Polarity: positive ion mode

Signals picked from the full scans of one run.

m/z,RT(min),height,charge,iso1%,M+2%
449.289,6.38,1.5e5,1,22,3
421.233,6.38,5.3e4,-,-,-
427.306,6.38,3.5e4,-,-,-
444.332,6.38,1.3e5,1,19,3
332.332,6.38,3.4e4,1,22,-
405.261,6.39,1.6e5,1,16,2
125.987,6.39,1.0e5,1,3,-
361.235,6.39,9.5e4,1,17,4
400.342,6.39,5.2e5,1,19,-
518.257,6.44,2.5e5,1,16,-
259.634,6.44,2.5e5,-,-,-
475.212,6.44,2.1e5,1,17,2
499.284,6.44,2.1e5,2,43,-
260.133,6.44,5.5e4,2,20,-
544.576,6.44,4.9e4,-,-,-
251.642,6.44,3.1e4,2,34,-
480.310,6.44,3.5e6,1,36,4
544.338,6.44,1.2e6,1,23,3
502.292,6.44,6.3e5,1,17,-
462.298,6.44,4.0e5,1,18,2
339.291,6.44,3.6e5,1,17,2
480.531,6.44,2.6e5,1,23,-
997.555,6.44,1.2e5,1,43,10
480.707,6.44,1.0e5,-,-,-
480.817,6.44,7.0e4,1,48,-
959.607,6.44,5.4e4,1,42,11
459.246,6.44,4.2e4,-,-,-
308.294,6.44,3.8e4,1,19,-
485.264,6.44,3.2e4,1,24,-
520.305,6.45,1.8e5,2,49,-
560.312,6.45,7.1e4,1,19,6
606.307,6.46,5.8e4,1,22,4
280.657,6.46,4.2e5,2,23,-
478.278,6.46,1.4e5,2,41,-
272.666,6.46,3.2e4,2,40,-
522.589,6.47,6.9e5,1,18,-
522.768,6.47,2.6e5,1,37,-
522.883,6.47,1.8e5,-,-,-
523.885,6.47,1.3e5,-,-,-
955.544,6.47,8.7e4,1,42,11
541.329,6.47,7.9e4,2,51,-
524.021,6.47,7.5e4,-,-,-
917.596,6.47,3.8e4,1,41,14
524.158,6.47,3.3e4,-,-,-
523.361,6.47,3.3e6,1,15,2
504.344,6.47,1.3e5,1,19,-
499.302,6.48,2.9e5,1,12,1
438.678,6.48,1.7e5,-,-,-
266.284,6.48,1.2e5,1,16,-
439.798,6.48,5.4e4,-,-,-
420.287,6.48,4.7e4,1,21,-
284.295,6.48,4.1e4,1,19,-
438.301,6.48,4.7e6,1,39,5
482.362,6.48,5.9e5,1,19,2
460.281,6.48,5.3e5,1,14,-
438.511,6.48,4.3e5,1,20,-
457.270,6.48,1.6e5,2,42,-
433.201,6.48,1.4e5,1,16,-
438.782,6.48,1.1e5,-,-,-
439.685,6.48,8.1e4,-,-,-
875.584,6.48,4.6e4,1,43,12
417.235,6.48,3.3e4,1,16,-
439.943,6.48,3.3e4,-,-,-
717.944,6.48,3.1e4,2,85,-
522.360,6.49,5.1e6,-,-,-
480.326,6.49,2.3e6,-,-,-
426.359,6.49,4.3e5,1,20,2
913.530,6.49,7.2e4,1,40,12
238.627,6.49,2.0e5,2,21,-
476.247,6.49,1.6e5,1,15,-
480.556,6.49,3.6e4,-,-,-
456.218,6.50,3.3e4,-,-,-
84.961,6.51,6.9e5,-,-,-
502.310,6.52,1.3e5,-,-,-
572.373,6.52,1.1e5,1,24,4
594.351,6.53,4.1e4,1,26,6
532.357,6.54,4.0e4,-,-,-
510.354,6.54,1.4e5,1,20,3
468.309,6.54,4.1e4,1,20,-
480.534,6.55,3.1e4,-,-,-
383.206,6.55,1.5e5,1,14,2
104.107,6.56,7.7e4,1,5,-
524.297,6.56,3.1e4,1,24,-
452.374,6.60,5.1e4,1,24,5
486.297,6.62,2.9e5,1,18,-
251.636,6.62,1.5e5,2,21,-
464.704,6.62,7.2e4,-,-,-
483.288,6.62,6.2e4,2,48,-
464.315,6.63,3.2e6,1,28,4
508.378,6.63,2.3e5,1,19,-
464.531,6.63,1.8e5,1,19,-
459.219,6.63,1.6e5,1,16,-
502.264,6.63,1.5e5,1,17,-
464.814,6.63,4.9e4,-,-,-
292.300,6.63,3.8e4,1,19,-
530.359,6.63,7.6e4,1,21,-
570.353,6.64,2.1e5,1,22,3
528.341,6.64,4.4e4,1,20,-
507.361,6.64,3.2e4,-,-,-
414.357,6.64,3.1e4,1,23,-
